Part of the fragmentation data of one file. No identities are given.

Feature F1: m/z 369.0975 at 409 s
123.044 31
131.085 23
145.064 22
149.023 16
251.071 21
265.087 51
266.096 24
269.083 21
279.102 100
281.118 46

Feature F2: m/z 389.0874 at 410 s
68.997 7
149.023 26
177.018 9
181.049 25
207.029 10
209.045 100
226.063 33
228.042 7
254.058 5
270.053 10

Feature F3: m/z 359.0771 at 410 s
51.044 11
116.926 14
220.828 15
286.011 74
301.035 100
329.031 88

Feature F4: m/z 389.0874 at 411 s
68.997 25
105.033 77
149.023 100
177.019 26
181.050 36
207.029 28
209.044 33
225.055 19
226.063 39
228.043 21

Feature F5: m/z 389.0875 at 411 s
149.024 5
181.050 10
209.045 100
226.063 12
228.042 3
241.087 5
254.058 4
270.053 5
285.076 7
329.066 3

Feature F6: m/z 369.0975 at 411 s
123.044 29
131.085 19
145.065 23
149.023 21
251.071 26
265.087 48
266.095 14
269.082 21
279.102 100
281.118 39

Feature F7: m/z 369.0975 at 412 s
105.033 36
123.044 38
131.086 26
145.065 36
213.055 40
219.082 24
237.092 26
251.071 54
265.087 100
279.103 74

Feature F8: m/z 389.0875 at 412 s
149.023 5
181.050 9
209.045 100
226.063 12
228.042 4
241.087 5
254.058 3
270.053 4
285.076 5
329.066 3

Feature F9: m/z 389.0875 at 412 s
68.997 10
149.023 29
177.018 10
181.050 28
207.029 10
209.045 100
226.063 34
228.042 9
254.058 5
270.053 11

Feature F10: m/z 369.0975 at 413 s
79.054 14
105.033 30
123.044 31
131.086 29
145.065 28
213.056 36
251.072 49
263.072 15
265.086 100
279.102 71

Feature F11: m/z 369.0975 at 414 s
123.044 23
131.085 4
145.065 8
149.023 14
265.087 9
266.095 6
269.081 19
279.102 39
281.118 100
298.085 4

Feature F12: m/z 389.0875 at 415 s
68.997 25
105.033 84
149.023 100
177.018 29
181.050 38
207.029 23
209.045 30
225.056 22
226.062 38
228.042 21

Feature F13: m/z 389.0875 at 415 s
68.997 3
149.023 4
181.049 8
209.045 100
226.063 12
228.042 4
241.086 5
254.059 3
270.053 4
285.077 4

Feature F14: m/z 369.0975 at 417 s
123.044 21
131.085 10
149.023 6
228.079 4
265.087 5
266.094 9
269.081 12
279.102 38
281.118 100
281.151 5

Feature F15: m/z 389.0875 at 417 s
68.997 10
105.033 4
149.023 26
177.018 10
181.049 33
207.029 10
209.045 100
226.063 34
228.042 7
270.055 13

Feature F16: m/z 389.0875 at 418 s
68.997 23
81.033 22
105.033 85
149.023 100
177.018 29
181.050 36
207.029 22
209.043 29
225.055 20
226.064 47

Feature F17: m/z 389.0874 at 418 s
149.023 6
181.050 7
209.045 100
226.064 14
228.042 2
241.087 4
254.059 3
270.054 3
285.077 3

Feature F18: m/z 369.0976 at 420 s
123.044 22
149.959 11
228.022 11
266.092 16
269.082 12
279.103 37
281.118 100
346.048 10

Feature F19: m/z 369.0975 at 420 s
123.044 13
220.829 16
251.069 19
265.087 32
266.095 15
279.102 100
281.117 29
355.053 13

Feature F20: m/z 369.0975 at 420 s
123.043 67
220.820 86
251.073 58
265.086 100
279.103 62
291.230 61
293.084 65
331.218 58

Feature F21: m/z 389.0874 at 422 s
209.045 100
226.062 16
241.087 5
304.273 5
337.173 4

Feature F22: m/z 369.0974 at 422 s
52.930 40
123.044 49
220.824 59
251.072 55
267.141 44
279.101 100
281.119 62

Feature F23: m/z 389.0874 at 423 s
77.034 20
105.033 31
113.007 22
149.023 100
220.825 29
226.063 28
372.461 21

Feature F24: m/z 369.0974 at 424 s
61.000 100
85.898 78
85.903 87
105.068 76
120.915 73
128.134 77

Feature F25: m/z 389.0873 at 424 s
181.049 7
209.045 100
226.063 9
241.087 6
273.220 5

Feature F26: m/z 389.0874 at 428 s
151.043 4
181.049 5
209.045 100
226.062 8
285.075 4
361.718 5

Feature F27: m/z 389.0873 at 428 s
149.023 22
181.049 25
209.044 100
226.063 15
254.095 11

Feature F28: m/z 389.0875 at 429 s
101.041 6
181.050 9
209.045 100
226.063 9
254.057 6
266.030 5

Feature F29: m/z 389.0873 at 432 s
68.997 8
142.049 8
149.023 16
154.065 7
181.050 34
209.045 100
220.811 12
226.063 13
228.043 9

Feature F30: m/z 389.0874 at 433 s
74.084 9
149.023 20
177.019 9
181.050 19
209.045 100
220.819 10
226.063 49
277.222 9

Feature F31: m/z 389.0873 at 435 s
149.024 17
177.018 14
181.050 16
209.044 100
220.814 20
226.062 42
228.041 11
251.799 11

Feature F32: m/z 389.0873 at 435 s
105.033 61
144.121 39
149.023 100
194.938 41
220.809 51
221.747 47
336.388 51

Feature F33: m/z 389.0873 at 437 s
82.997 45
105.033 88
148.002 66
149.023 100
181.049 66

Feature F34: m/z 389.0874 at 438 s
105.033 62
137.876 56
149.023 100
209.044 77
220.791 58
220.814 71
237.912 58
243.216 60
274.247 55
386.851 55

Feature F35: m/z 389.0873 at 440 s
97.923 6
209.045 100
218.750 7
226.063 9

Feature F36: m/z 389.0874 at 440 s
62.995 25
105.033 49
149.023 100
220.806 40
224.908 21
356.813 23

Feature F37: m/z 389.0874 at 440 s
88.051 11
149.024 24
181.049 16
209.045 100
226.063 26
263.099 12
292.041 13
320.693 13
321.378 14
371.674 13

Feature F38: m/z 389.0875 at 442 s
105.033 25
116.843 26
124.871 22
149.023 100
220.809 39

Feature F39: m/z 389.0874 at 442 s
129.165 6
153.915 7
181.052 9
189.801 7
209.045 100
307.954 8

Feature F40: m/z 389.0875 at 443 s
50.075 9
65.075 11
89.023 10
137.018 9
149.023 12
181.050 15
209.045 100
220.810 11
226.061 18
383.359 10

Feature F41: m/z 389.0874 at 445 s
101.912 8
115.022 7
141.841 9
209.044 100
226.063 15
284.893 9

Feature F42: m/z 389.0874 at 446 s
85.886 22
105.033 57
149.023 100
151.022 22
181.050 29
199.788 29
226.062 36

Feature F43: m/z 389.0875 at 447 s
72.893 6
113.885 6
181.051 7
209.045 100
226.063 8
233.821 6
352.283 7

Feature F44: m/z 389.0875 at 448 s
81.012 11
209.044 100
226.062 23
326.981 12
380.980 14

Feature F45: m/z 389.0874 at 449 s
66.017 7
68.003 8
89.023 8
124.009 9
146.097 7
209.045 100
220.796 17

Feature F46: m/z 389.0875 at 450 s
149.023 21
181.050 19
209.045 100
220.801 23
226.063 27
270.051 17
331.950 14
379.783 14

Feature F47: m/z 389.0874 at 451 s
69.509 12
93.406 12
94.655 10
127.664 15
209.045 100
216.314 25
216.338 63
241.083 11
265.606 12
304.284 13

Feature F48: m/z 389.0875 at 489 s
68.040 7
202.080 7
209.045 100
226.063 10

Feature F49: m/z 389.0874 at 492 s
68.997 6
149.023 23
177.018 8
181.049 26
184.902 15
207.029 7
209.045 100
226.063 29
228.042 14
270.051 5

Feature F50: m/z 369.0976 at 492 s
82.089 5
99.924 5
116.017 5
149.023 5
188.942 11
232.931 6
269.084 6
279.102 18
281.118 100
325.105 6

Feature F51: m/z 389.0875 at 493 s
149.023 3
158.978 8
181.049 8
184.862 3
184.902 14
199.850 4
209.045 100
226.062 10
270.053 2
285.076 4

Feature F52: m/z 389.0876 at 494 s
99.924 12
149.023 32
177.018 10
181.050 36
184.903 37
199.851 11
209.045 100
220.804 10
226.063 32
270.053 21

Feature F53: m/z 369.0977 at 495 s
99.924 100
131.085 20
153.162 18
213.056 26
220.788 21
223.076 20
265.087 25

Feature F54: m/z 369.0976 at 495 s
102.970 6
123.044 13
131.085 8
145.065 8
266.095 8
269.081 9
279.101 40
281.117 100

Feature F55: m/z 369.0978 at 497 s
71.933 19
99.924 17
123.044 27
145.065 25
164.925 18
220.803 29
251.069 19
265.087 64
279.102 100
281.119 89

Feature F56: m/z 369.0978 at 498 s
131.084 6
145.065 9
157.871 7
258.998 8
269.081 10
279.102 36
281.118 100

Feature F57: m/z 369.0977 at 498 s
79.028 20
81.954 19
123.044 26
131.085 37
206.056 23
220.801 22
265.087 36
279.102 100
281.118 44

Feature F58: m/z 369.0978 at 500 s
116.927 20
153.118 20
193.199 19
220.807 37
265.086 69
269.081 25
279.101 100
281.116 41
328.811 20

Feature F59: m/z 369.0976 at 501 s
71.092 8
123.044 13
220.798 14
251.070 9
266.094 10
269.081 13
279.101 18
281.118 100

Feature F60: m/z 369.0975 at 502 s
98.932 76
99.924 90
220.791 100
265.086 68
265.850 77
279.101 76
335.051 74
346.241 75
